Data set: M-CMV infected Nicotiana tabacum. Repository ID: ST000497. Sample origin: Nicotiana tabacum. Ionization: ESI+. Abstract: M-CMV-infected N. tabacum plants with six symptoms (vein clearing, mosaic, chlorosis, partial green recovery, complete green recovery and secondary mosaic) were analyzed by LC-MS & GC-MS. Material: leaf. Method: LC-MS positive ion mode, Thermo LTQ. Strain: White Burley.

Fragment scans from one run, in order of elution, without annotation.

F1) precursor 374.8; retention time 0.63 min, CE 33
large: 290.8

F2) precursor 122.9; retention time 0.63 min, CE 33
large: 122.8

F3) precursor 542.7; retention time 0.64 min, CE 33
large: 458.7
medium: 290.9 / 374.8 / 458.0

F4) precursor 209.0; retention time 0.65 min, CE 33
large: 122.8 / 124.8
medium: 123.8 / 190.9 / 191.9
small: 192.9

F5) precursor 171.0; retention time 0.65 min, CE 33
large: 124.0 / 124.8 / 153.9
medium: 109.0 / 126.0 / 152.1 / 153.1
small: 72.0 / 109.9 / 122.8 / 127.2 / 142.1

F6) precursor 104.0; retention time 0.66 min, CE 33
large: 103.9

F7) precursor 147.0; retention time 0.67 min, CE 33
large: 130.0

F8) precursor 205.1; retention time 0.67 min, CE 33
large: 170.0 / 187.0
medium: 169.0 / 186.0
small: 188.0

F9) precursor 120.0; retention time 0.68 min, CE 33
large: 73.8 / 101.9 / 119.9

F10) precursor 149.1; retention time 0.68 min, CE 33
large: 129.9
medium: 101.8 / 131.0

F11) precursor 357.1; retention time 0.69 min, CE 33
large: 338.2 / 339.1
small: 169.9

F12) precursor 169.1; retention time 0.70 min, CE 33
large: 73.8 / 77.8 / 151.9
medium: 55.9 / 121.9 / 123.0 / 134.1 / 141.0 / 149.9 / 150.9
small: 102.0

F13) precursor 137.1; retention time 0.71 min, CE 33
large: 90.8 / 118.8
medium: 108.9
small: 108.2 / 118.0 / 137.0

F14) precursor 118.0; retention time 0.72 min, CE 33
large: 99.9 / 117.9
medium: 101.1
small: 86.9

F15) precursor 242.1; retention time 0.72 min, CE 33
large: 79.9

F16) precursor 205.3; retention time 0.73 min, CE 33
large: 170.1 / 187.1
medium: 169.2 / 186.1 / 187.8

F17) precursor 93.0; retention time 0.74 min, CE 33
large: 74.8 / 92.9
medium: 56.8

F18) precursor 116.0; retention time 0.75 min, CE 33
large: 69.9 / 116.0

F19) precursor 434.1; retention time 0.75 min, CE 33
large: 255.0 / 416.9

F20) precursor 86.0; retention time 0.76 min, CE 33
large: 85.9

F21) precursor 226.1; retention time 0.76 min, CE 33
large: 123.9
medium: 102.9 / 125.0

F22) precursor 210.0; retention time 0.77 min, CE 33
large: 193.1

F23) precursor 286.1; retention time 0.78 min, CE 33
large: 124.0
medium: 251.2 / 269.0

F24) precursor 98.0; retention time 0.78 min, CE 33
large: 98.0

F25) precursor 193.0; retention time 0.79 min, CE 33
large: 146.8 / 156.9 / 174.7
medium: 164.8
small: 129.1 / 139.0

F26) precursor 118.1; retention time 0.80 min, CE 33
large: 100.8 / 118.0
medium: 99.9

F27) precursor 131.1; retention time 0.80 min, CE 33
large: 113.9
medium: 131.0

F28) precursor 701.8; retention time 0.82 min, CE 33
large: 358.2 / 359.4 / 529.7 / 530.8
medium: 282.0 / 308.5 / 365.5 / 367.4 / 371.2 / 373.0 / 444.4 / 448.9 / 468.8 / 478.9 / 539.0 / 565.0 / 593.3 / 594.1 / 603.4 / 656.2
small: 297.2

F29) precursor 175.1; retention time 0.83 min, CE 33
large: 111.9 / 128.0 / 129.0 / 157.0
medium: 84.0
small: 158.1

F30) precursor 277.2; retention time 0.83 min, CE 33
large: 163.1 / 194.0 / 219.1 / 220.1
medium: 106.0 / 132.0 / 162.1 / 188.1 / 195.2 / 221.2 / 234.2 / 246.3
small: 164.3 / 170.0

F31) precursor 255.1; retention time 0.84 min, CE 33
large: 122.9

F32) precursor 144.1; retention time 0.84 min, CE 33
large: 83.9
medium: 143.9
small: 84.9

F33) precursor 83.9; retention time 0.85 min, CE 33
large: 83.9

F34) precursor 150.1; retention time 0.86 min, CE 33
large: 149.9
medium: 123.0 / 131.9
small: 102.8 / 104.1 / 120.9 / 121.9 / 130.9 / 133.0

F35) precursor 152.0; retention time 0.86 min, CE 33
large: 122.9 / 134.9
medium: 124.0 / 132.9 / 152.0
small: 107.0

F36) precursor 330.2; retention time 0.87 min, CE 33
large: 259.0 / 294.9
medium: 241.0 / 277.0 / 313.0
small: 163.0 / 312.3

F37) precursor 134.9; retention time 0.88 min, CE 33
large: 88.8 / 106.7
medium: 87.8 / 115.9 / 116.8 / 135.0

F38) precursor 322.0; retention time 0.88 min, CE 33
large: 278.0

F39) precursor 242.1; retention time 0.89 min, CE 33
large: 224.0
medium: 188.9 / 206.8 / 223.4 / 225.0

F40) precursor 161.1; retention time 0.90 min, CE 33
large: 130.0
medium: 131.1 / 161.1
small: 132.0 / 133.0 / 143.0 / 144.0

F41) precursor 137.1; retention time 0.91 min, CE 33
large: 136.0
medium: 137.0

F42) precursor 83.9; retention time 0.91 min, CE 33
large: 83.8

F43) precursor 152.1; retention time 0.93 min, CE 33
large: 134.9 / 152.0
medium: 123.0
small: 108.9 / 110.0 / 124.0 / 133.0 / 133.9 / 136.0

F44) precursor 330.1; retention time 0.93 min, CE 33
large: 295.2
medium: 135.9 / 259.1 / 277.0 / 294.6 / 312.3 / 313.0
small: 163.0 / 216.9 / 241.0

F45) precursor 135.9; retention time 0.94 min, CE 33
large: 136.0
small: 88.9 / 107.0 / 117.9

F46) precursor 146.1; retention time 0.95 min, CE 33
large: 86.9 / 103.9 / 128.1 / 129.0 / 146.0
medium: 59.9 / 86.0 / 127.0

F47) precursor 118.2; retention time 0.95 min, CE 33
large: 71.9
medium: 117.9

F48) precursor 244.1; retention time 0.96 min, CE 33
large: 111.8

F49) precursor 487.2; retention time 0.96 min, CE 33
large: 244.0

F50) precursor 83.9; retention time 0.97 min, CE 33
large: 83.9

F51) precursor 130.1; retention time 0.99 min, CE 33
large: 130.0
medium: 84.9 / 112.0
small: 84.1 / 86.0 / 110.8 / 113.0
